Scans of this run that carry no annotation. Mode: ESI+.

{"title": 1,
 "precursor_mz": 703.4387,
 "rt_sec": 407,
 "mz_array": [363.2129,364.2185,504.3447,530.3531,365.2251,374.2289,227.0117,603.2499,471.2855,280.7336],
 "intensity_array": [999,118,115,110,88,65,63,63,61,59]}

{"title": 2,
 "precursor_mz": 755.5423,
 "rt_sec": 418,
 "mz_array": [389.2657,371.2569,372.2609,390.2684,405.2359,373.2635,404.2888,403.2848,406.2327,214.8602],
 "intensity_array": [999,731,384,225,182,141,128,114,100,96]}

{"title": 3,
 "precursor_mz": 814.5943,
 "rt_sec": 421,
 "mz_array": [349.2733,466.3296,350.2755,467.3313,488.3082,445.2728,349.3330,312.3284,198.0589,511.2896],
 "intensity_array": [999,341,278,118,116,104,69,47,41,40]}

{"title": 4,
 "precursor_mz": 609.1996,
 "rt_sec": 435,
 "mz_array": [549.1764,550.1782,532.1766,609.1980,567.1918,551.1813,533.1795,357.2419,377.2653,536.1800],
 "intensity_array": [999,450,332,304,161,156,142,134,121,113]}

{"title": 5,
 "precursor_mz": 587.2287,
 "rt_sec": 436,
 "mz_array": [587.2253,511.2073,484.2180,527.2056,456.2324,543.2358,482.2159,512.2177,528.2134,496.1814],
 "intensity_array": [999,259,175,173,168,154,143,129,111,108]}

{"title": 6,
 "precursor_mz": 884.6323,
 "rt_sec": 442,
 "mz_array": [532.3721,533.3743,473.2993,104.1061,534.3795,510.3850,335.2608,530.3585,474.3040,97.0632],
 "intensity_array": [999,385,175,138,59,53,44,44,40,30]}

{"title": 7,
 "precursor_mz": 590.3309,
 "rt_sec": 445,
 "mz_array": [473.3006,532.3716,104.1059,474.3007,513.2162,456.2361,335.2563,533.3768,256.1464,357.2364],
 "intensity_array": [999,580,433,327,196,184,171,129,125,122]}

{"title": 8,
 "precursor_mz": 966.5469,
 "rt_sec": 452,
 "mz_array": [553.3292,653.3443,654.3466,554.3318,631.3652,613.3517,535.3127,635.3325,337.1057,632.3627],
 "intensity_array": [999,869,359,287,271,258,165,139,134,119]}

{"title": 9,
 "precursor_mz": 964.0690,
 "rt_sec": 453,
 "mz_array": [653.3459,337.1033,553.3300,554.3333,654.3492,613.3520,211.1519,536.3314,403.2881,535.4281],
 "intensity_array": [999,683,531,492,481,443,236,204,195,183]}

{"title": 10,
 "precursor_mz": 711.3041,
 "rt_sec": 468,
 "mz_array": [653.3482,654.3542,655.3666,349.2111,594.3126,181.1238,171.8707,350.2213,288.2342,387.2910],
 "intensity_array": [999,408,199,164,156,148,140,137,135,135]}

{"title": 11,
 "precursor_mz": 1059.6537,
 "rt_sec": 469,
 "mz_array": [653.3470,654.3486,429.2988,655.3500,430.3048,561.2772,532.3672,635.3349,656.1286,374.9333],
 "intensity_array": [999,548,335,144,89,39,27,25,23,21]}

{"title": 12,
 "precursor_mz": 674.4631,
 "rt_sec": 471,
 "mz_array": [323.1844,267.1219,433.1870,472.2454,268.1215,471.2373,528.3056,527.3035,415.1744,489.2398],
 "intensity_array": [999,686,386,378,342,332,309,302,296,267]}

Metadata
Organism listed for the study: Porites
Acquired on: maXis
Method: maXis QTOF
Data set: Coral Interface Metabolomics
